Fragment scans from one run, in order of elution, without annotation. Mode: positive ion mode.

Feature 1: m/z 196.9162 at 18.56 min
Mass	INTENSITY
113.0345	217
113.0390	217
152.9253	217
155.0784	337
155.0820	337
155.9488	109
196.9174	999

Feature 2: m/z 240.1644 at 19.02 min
Mass	INTENSITY
127.0836	607
180.9721	999
181.1698	392
198.0847	392
240.1625	803

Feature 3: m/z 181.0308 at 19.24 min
Mass	INTENSITY
98.9710	223
98.9738	331
98.9766	445
98.9809	386
139.0618	109
139.9964	386
140.0014	999
181.0329	331

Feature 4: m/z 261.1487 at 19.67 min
Mass	INTENSITY
59.0654	500
172.9361	500
173.0903	500
199.0943	500
200.9627	500
200.9667	999
201.0748	500
201.9533	500
201.9734	500

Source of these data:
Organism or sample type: Homo sapiens
Study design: Plasma lipidomics of women with cervical intraepithelial neoplasia grades 1 and 2/3, cervical cancer, and healthy controls. The study asks how plasma lipids change along progression from normal to precancer to cancer.
Preparation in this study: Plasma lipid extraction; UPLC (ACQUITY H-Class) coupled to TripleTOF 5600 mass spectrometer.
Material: plasma
Project: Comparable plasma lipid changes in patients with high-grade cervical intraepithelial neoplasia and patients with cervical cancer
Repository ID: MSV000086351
